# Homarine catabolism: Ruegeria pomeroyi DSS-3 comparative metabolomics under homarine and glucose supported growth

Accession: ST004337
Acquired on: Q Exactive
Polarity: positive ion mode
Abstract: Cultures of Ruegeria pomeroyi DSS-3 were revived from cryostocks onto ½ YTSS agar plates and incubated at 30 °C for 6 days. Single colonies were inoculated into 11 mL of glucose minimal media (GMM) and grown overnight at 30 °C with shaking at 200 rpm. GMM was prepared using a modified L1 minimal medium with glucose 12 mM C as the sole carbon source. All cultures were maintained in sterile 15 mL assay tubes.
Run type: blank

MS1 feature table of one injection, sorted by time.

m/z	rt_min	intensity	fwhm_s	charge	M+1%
133.0721	9.57	8.5e4	8	-	-
182.0813	9.57	5.0e4	14	-	-
397.0445	9.57	5.0e4	34	-	-
740.5663	9.57	3.8e4	29	-	-
345.0025	9.58	3.1e4	29	-	-
368.5460	9.58	2.1e4	21	-	-
713.5661	9.60	6.6e4	32	-	-
71.0378	9.60	5.7e4	30	-	-
578.5615	9.60	4.6e4	14	-	-
664.0574	9.61	9.5e4	33	-	-
502.0511	9.61	3.7e4	9	-	-
309.5511	9.61	3.0e4	7	-	-
179.1624	9.61	2.3e4	13	-	-
153.0737	9.61	2.2e4	5	-	-
134.0966	9.61	2.0e4	14	-	-
604.0647	9.63	1.3e5	13	-	-
133.0721	9.63	9.8e4	7	-	-
498.0576	9.63	4.5e4	29	-	-
88.0642	9.63	4.3e4	16	-	-
659.0647	9.63	3.3e4	9	-	-
136.0758	9.63	3.2e4	41	-	-
343.1697	9.63	3.2e4	17	-	-
419.5519	9.64	1.8e5	31	-	-
875.0722	9.64	1.5e5	30	-	-
720.0185	9.64	1.1e5	53	-	-
205.1044	9.64	6.7e4	15	-	-
500.0551	9.64	4.8e4	29	-	-
278.1403	9.64	4.5e4	14	-	-
475.5514	9.64	4.0e4	3	-	-
741.5649	9.64	3.8e4	30	-	-
666.0544	9.64	3.8e4	27	-	-
548.0658	9.64	3.7e4	30	-	-
607.5595	9.64	3.3e4	7	-	-
390.0543	9.64	3.2e4	19	-	-
299.1185	9.64	2.6e4	15	-	-
179.1260	9.64	2.6e4	65	-	-
154.0863	9.64	2.1e4	7	-	-
343.0418	9.64	1.7e4	7	-	-
610.0555	9.66	6.2e4	22	-	-
714.5644	9.66	5.0e4	26	-	-
819.0722	9.66	4.3e4	23	-	-
875.5699	9.66	3.2e4	23	-	-
507.0453	9.66	2.6e4	27	-	-
421.2010	9.66	2.6e4	17	-	-
731.9991	9.66	2.3e4	41	-	-
215.0879	9.66	2.2e4	18	-	-
125.0711	9.67	1.7e5	4	-	-
127.0867	9.67	1.7e5	6	-	-
125.0823	9.67	1.6e5	4	-	-
69.0455	9.67	1.5e5	5	-	-
111.0556	9.67	1.4e5	4	-	-
81.0454	9.67	1.3e5	111	-	-
156.9841	9.67	1.2e5	30	-	-
138.0662	9.67	1.2e5	4	-	-
84.0564	9.67	1.2e5	6	-	-
129.0660	9.67	1.1e5	4	-	-
100.0874	9.67	9.6e4	6	-	-
112.0509	9.67	9.3e4	4	-	-
103.0507	9.67	8.7e4	8	-	-
169.0721	9.67	8.4e4	13	-	-
113.1077	9.67	8.4e4	4	-	-
113.0461	9.67	7.6e4	5	-	-
195.0878	9.67	6.9e4	6	-	-
88.0511	9.67	6.4e4	4	-	-
200.0076	9.67	6.3e4	8	-	-
195.1234	9.67	6.0e4	6	-	-
145.0720	9.67	6.0e4	6	-	-
161.0922	9.67	5.4e4	10	-	-
111.0668	9.67	5.3e4	6	-	-
252.1443	9.67	4.6e4	9	-	-
112.0760	9.67	3.0e4	8	-	-
167.1543	9.67	2.8e4	31	-	-
735.9931	9.67	2.6e4	54	-	-
166.0646	9.67	2.5e4	13	-	-
226.7681	9.67	2.5e4	43	-	-
144.0656	9.67	2.2e4	12	-	-
151.0866	9.67	2.1e4	9	-	-
711.5686	9.69	5.0e4	22	-	-
422.5473	9.69	3.2e4	34	-	-
158.9811	9.69	3.2e4	29	-	-
418.5534	9.71	1.6e5	31	-	-
417.5548	9.71	1.3e5	29	-	-
871.0783	9.71	1.1e5	25	-	-
365.5502	9.71	1.0e5	34	-	-
552.5595	9.71	7.6e4	27	-	-
472.5555	9.71	7.5e4	26	-	-
367.5475	9.71	5.1e4	28	-	-
710.5696	9.71	4.4e4	15	-	-
343.0056	9.71	3.7e4	41	-	-
724.0128	9.71	3.4e4	47	-	-
213.0939	9.71	2.9e4	8	-	-
605.5620	9.71	2.7e4	18	-	-
606.5609	9.71	2.4e4	19	-	-
825.0624	9.71	2.1e4	12	-	-
450.0478	9.72	1.8e5	37	-	-
609.0571	9.72	1.7e5	36	-	-
603.0661	9.72	1.5e5	30	-	-
608.0591	9.72	1.4e5	26	-	-
311.5484	9.72	9.3e4	33	-	-
341.0451	9.72	8.3e4	26	-	-
